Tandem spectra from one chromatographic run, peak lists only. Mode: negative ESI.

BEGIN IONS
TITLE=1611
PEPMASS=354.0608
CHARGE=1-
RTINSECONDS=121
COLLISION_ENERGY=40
80.9648 51
128.0349 25
143.0467 42
179.0468 18
225.0202 31
245.8457 14
287.7891 19
301.0009 74
336.0565 14
354.0619 100
END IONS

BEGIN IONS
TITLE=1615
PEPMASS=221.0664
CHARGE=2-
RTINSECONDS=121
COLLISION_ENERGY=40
59.0129 31
71.0131 26
92.9945 100
101.0239 30
113.0008 82
174.9188 25
192.9309 49
206.0222 29
218.0302 45
221.0692 52
END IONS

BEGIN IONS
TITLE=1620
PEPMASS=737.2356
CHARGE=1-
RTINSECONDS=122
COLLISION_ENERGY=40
82.0667 34
158.2008 40
300.9789 100
444.8008 39
485.0133 36
END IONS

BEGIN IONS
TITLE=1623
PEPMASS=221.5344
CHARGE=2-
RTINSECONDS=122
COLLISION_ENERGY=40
59.0129 9
62.4582 9
92.9947 26
113.0019 18
190.9991 8
192.9296 12
206.0238 11
213.3945 100
300.9671 10
301.0077 17
END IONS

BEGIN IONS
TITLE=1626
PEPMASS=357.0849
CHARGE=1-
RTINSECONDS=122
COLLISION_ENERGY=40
59.0130 37
71.0131 24
89.0240 21
99.0206 17
131.9725 17
215.1167 63
215.1551 31
225.8731 17
300.9828 28
357.0861 100
END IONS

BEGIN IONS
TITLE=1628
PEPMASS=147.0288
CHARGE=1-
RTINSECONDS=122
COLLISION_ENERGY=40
62.3797 100
75.4920 75
END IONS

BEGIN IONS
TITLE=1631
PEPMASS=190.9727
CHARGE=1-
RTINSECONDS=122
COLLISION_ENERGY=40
57.0334 4
85.0283 21
87.0075 37
111.0076 100
129.0182 7
173.0083 4
END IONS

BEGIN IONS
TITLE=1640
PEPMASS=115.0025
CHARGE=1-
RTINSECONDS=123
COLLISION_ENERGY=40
61.8127 44
62.4123 100
71.0130 65
END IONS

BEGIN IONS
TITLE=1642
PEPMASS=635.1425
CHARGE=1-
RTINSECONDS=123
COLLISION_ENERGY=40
70.9599 34
87.9270 35
178.1499 43
300.9682 88
301.0100 100
461.9338 41
463.3749 40
END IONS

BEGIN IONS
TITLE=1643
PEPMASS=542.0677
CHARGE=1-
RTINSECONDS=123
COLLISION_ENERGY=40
87.0079 12
111.0075 84
191.0190 100
215.7996 90
215.8246 32
301.0018 18
422.8291 12
END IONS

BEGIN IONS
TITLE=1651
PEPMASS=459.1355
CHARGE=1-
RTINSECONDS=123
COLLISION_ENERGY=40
117.0186 99
156.9585 53
169.7919 55
271.0706 51
301.0011 100
354.9410 79
END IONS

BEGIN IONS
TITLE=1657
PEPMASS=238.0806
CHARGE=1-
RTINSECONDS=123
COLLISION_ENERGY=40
115.0200 12
115.9199 15
118.0223 14
128.0355 17
139.9814 12
181.0607 13
238.0817 100
END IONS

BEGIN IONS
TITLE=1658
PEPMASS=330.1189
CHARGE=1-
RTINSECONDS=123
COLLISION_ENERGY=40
128.0357 40
150.0184 62
150.0570 32
181.0611 47
216.0934 100
216.1202 51
227.0243 76
238.0839 65
294.0754 26
300.9816 32
END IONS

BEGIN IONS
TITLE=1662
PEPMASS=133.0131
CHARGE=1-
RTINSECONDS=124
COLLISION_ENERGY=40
62.4397 100
83.5574 45
94.9861 40
97.0718 50
115.2651 43
END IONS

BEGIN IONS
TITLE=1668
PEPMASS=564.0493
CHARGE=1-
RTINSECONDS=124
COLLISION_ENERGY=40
215.2693 100
270.8375 9
283.9507 9
300.9896 25
304.0563 10
350.0466 10
420.0678 9
445.1955 10
460.0471 10
564.0563 14
END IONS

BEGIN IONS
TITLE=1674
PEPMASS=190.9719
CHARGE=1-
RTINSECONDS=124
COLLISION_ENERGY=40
57.0334 4
85.0283 20
87.0076 35
111.0076 100
129.0183 7
173.0082 4
END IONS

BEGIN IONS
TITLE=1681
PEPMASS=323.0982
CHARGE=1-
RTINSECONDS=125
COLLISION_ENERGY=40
59.0131 33
78.9588 100
86.9422 32
87.0085 42
96.9696 90
203.0215 71
211.0023 68
281.0407 33
300.9956 58
323.1002 59
END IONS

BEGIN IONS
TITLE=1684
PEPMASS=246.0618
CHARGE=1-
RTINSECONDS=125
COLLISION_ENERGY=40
120.0561 29
140.0725 32
184.0602 37
246.0643 100
END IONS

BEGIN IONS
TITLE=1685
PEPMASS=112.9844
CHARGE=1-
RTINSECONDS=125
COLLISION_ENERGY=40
62.4055 100
62.6975 66
END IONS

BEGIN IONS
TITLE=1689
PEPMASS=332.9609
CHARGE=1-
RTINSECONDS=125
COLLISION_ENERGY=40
78.9583 18
87.0077 100
96.9599 33
111.0088 21
191.0209 19
215.2606 76
228.9414 49
270.9632 21
300.9772 17
301.0139 15
END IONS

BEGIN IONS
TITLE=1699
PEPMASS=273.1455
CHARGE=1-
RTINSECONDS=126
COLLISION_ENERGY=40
87.0081 100
128.0351 65
129.0389 81
133.0141 97
136.9854 58
143.0459 85
144.0493 50
168.9457 57
213.0038 56
END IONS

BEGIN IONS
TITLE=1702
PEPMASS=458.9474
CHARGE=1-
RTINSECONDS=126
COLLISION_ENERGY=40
117.0191 58
158.9396 48
167.9340 34
216.0329 41
300.9939 100
322.9174 37
354.7012 42
354.9426 46
END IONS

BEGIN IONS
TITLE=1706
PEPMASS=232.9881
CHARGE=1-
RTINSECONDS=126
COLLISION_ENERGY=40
96.9596 8
96.9693 7
145.0076 77
160.9904 4
161.0051 10
188.9469 5
188.9982 62
214.9152 8
215.8234 38
232.9878 100
END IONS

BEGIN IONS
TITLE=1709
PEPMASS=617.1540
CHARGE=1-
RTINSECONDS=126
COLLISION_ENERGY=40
59.9159 16
61.0430 14
67.9248 12
136.1436 13
216.8599 100
300.9922 40
335.3813 15
511.9661 14
END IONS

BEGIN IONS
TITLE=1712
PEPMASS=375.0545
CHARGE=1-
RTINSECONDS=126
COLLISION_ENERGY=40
52.0315 17
111.0082 38
191.0212 61
213.8803 22
218.0172 100
270.9568 23
270.9855 79
362.3859 21
END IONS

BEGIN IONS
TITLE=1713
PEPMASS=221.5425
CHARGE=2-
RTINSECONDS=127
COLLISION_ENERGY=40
59.0129 19
62.3935 16
71.0132 20
92.9945 59
113.0017 37
176.9993 20
192.9308 38
206.0243 16
215.8717 100
301.0020 24
END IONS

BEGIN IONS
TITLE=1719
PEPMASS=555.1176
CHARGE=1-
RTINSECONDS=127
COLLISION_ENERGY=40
77.8866 26
87.0080 57
213.0043 100
300.9818 88
310.7441 24
END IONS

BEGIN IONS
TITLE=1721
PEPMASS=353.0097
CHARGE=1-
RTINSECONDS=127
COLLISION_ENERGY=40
87.0083 100
111.0087 97
139.0016 44
191.0211 61
249.0018 67
271.0838 26
300.9669 29
301.0011 74
353.0128 63
END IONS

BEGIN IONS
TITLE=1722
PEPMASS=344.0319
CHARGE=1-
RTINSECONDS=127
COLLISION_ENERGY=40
65.9542 10
96.8737 11
111.0090 10
111.0200 32
128.0350 16
183.1376 12
209.1038 11
212.0674 100
300.9846 42
344.0360 59
END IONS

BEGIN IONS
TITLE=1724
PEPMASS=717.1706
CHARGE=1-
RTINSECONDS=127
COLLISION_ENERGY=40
76.0751 22
79.0687 25
158.9474 26
208.9304 27
218.9557 100
218.9814 45
300.9856 31
506.8028 25
END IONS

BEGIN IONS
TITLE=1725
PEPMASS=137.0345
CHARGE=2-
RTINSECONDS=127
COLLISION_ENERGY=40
77.1348 48
83.4057 44
110.6832 46
205.3496 51
218.9276 51
218.9726 72
221.5504 100
221.5720 84
241.6051 44
268.5138 46
END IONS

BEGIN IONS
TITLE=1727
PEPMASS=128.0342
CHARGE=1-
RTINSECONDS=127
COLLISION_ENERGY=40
52.6326 52
62.3981 100
103.5506 50
106.5039 58
108.8381 49
END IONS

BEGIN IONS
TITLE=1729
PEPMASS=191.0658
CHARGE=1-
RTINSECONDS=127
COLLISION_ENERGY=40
57.0334 4
67.0177 2
85.0283 21
87.0075 37
111.0075 100
129.0182 7
173.0084 4
END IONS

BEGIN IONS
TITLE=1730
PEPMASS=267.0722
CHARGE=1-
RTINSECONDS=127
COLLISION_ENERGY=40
85.0291 22
96.9598 38
113.0238 16
129.0191 32
135.0319 44
147.0306 47
151.0262 15
206.9549 15
221.0683 17
267.0726 100
END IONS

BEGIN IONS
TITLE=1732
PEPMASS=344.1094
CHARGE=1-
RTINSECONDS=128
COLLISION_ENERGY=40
111.0199 40
117.0182 10
117.9478 9
128.0353 11
151.0514 14
212.0672 100
214.0698 80
214.0961 58
301.0013 34
344.1135 35
END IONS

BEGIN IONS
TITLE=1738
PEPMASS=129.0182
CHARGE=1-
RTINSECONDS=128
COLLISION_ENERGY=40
65.0354 14
85.0284 100
101.0239 36
129.0195 44
END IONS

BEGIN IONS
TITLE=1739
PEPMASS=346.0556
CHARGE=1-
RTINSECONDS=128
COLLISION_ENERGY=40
78.9578 100
88.9597 6
96.9684 31
134.0377 6
134.0478 26
211.0023 12
284.0734 7
297.2247 7
301.0085 8
346.0571 72
END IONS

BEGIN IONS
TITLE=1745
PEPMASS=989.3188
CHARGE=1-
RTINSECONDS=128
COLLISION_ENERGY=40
73.0936 40
158.9474 54
217.0663 47
300.9833 100
400.7371 47
END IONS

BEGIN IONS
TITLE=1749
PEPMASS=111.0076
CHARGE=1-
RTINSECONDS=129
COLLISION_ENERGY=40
56.4895 44
62.4190 54
62.4221 100
62.9325 44
66.1391 45
71.6638 41
76.4698 41
99.5173 60
END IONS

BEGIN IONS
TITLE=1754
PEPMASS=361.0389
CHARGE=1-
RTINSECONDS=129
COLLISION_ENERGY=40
64.0167 10
87.0084 29
111.0075 60
191.0189 100
300.9771 24
301.0100 12
333.7856 10
END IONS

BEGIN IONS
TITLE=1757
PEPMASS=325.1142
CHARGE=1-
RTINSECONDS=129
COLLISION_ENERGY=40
59.0131 58
87.0080 37
89.0241 27
98.0716 25
111.0086 31
148.9837 27
252.9506 25
300.9716 52
301.0114 49
325.1176 100
END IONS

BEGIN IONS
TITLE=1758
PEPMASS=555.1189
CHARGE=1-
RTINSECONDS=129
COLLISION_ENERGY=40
87.0082 71
124.9434 24
174.0048 22
213.0037 100
216.7533 22
300.9699 43
301.0087 44
341.7262 24
387.1767 26
END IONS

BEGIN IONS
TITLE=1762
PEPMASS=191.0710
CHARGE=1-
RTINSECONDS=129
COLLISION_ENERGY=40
57.0334 4
85.0283 22
87.0075 36
111.0076 100
129.0181 7
173.0083 3
END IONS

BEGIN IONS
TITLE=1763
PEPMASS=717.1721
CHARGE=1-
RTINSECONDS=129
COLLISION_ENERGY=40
57.0112 18
87.0079 23
111.9932 20
181.1261 21
218.0103 45
218.0362 100
246.7233 22
290.1760 20
300.9934 43
412.7233 20
END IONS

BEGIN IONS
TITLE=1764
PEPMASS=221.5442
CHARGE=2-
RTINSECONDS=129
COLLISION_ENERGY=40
62.5813 36
71.0130 20
85.0288 18
92.9947 84
113.0021 51
156.9919 19
174.9190 29
192.9313 36
206.0237 25
300.9782 100
END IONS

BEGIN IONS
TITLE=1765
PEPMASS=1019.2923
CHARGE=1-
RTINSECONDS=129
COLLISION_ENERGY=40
108.0346 6
133.5405 6
174.4860 6
213.4933 100
213.5193 19
300.9958 29
END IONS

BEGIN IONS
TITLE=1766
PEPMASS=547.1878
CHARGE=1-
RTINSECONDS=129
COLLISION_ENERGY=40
88.0098 27
151.0609 42
183.9134 42
256.9683 32
300.9944 73
354.9366 49
547.1948 100
END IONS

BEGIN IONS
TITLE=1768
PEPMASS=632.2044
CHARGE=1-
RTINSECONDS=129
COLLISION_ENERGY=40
77.1052 46
137.1655 58
148.9868 51
167.0772 48
178.8985 55
298.1611 57
300.9817 100
409.0906 57
END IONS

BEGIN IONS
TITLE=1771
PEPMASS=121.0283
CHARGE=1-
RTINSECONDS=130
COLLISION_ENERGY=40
62.4156 12
80.8687 6
100.1253 6
121.0284 100
END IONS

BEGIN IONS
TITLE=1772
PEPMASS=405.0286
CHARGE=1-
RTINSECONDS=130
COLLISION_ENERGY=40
85.0283 12
87.0075 20
111.0075 71
129.0183 4
173.0088 4
190.9914 2
191.0190 100
405.0311 5
END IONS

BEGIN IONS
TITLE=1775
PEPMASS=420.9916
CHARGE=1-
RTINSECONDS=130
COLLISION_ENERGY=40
111.0091 48
142.9655 100
160.9780 31
184.9772 24
191.0199 60
212.9736 27
230.9859 53
272.9966 31
300.9868 33
316.9859 41
END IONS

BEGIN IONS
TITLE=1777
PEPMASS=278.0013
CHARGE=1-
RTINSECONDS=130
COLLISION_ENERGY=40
116.0717 25
154.1019 9
214.1676 44
214.1935 100
248.9396 10
278.0007 49
END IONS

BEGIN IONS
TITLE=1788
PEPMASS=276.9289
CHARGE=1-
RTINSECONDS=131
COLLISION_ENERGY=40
51.6039 7
62.4253 15
192.2405 8
214.1757 100
END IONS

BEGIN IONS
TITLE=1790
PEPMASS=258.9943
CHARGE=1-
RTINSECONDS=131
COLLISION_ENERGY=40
78.9583 7
85.0281 17
87.0076 43
102.9485 13
111.0075 75
146.9394 13
154.9841 12
168.9999 8
191.0190 100
213.0013 17
END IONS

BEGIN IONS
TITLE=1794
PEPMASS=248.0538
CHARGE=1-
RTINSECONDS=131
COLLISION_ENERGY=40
96.9590 100
96.9697 26
128.0354 41
143.9209 20
179.8216 20
180.0653 85
180.9559 18
202.0491 20
220.2121 89
248.0546 24
END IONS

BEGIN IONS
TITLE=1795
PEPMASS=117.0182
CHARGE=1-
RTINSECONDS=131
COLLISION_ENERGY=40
53.4563 96
60.1838 100
111.1388 91
END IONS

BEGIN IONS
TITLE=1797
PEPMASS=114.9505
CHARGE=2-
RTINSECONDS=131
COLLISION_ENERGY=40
53.2816 43
53.5718 47
61.3691 50
62.4918 44
62.4949 100
64.8097 50
66.8360 46
68.6235 43
95.1821 50
END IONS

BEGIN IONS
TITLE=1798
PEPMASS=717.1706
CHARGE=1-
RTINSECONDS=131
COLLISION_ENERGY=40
215.1432 93
215.1700 100
301.0055 39
336.8053 17
509.1844 21
END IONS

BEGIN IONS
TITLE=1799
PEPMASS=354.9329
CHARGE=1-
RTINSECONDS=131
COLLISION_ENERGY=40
87.0084 42
117.1134 24
142.8636 24
155.1861 24
172.9691 26
250.9254 82
264.3025 26
300.9800 58
312.2902 28
354.9373 100
END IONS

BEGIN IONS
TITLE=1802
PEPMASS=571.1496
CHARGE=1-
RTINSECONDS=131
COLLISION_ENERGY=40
53.9798 54
300.9802 100
301.0380 66
471.2904 68
END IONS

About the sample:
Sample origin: Triticum aestivum
MS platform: Thermo Q Exactive HF-X Orbitrap
Study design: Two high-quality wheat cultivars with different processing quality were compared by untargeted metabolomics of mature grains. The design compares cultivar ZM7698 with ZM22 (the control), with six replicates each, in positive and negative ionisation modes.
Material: grain
Strain: Zhoumai 22
Method: negative polarity, C18
Extract: 80% methanol
Sample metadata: cultivar: ZM22
Project: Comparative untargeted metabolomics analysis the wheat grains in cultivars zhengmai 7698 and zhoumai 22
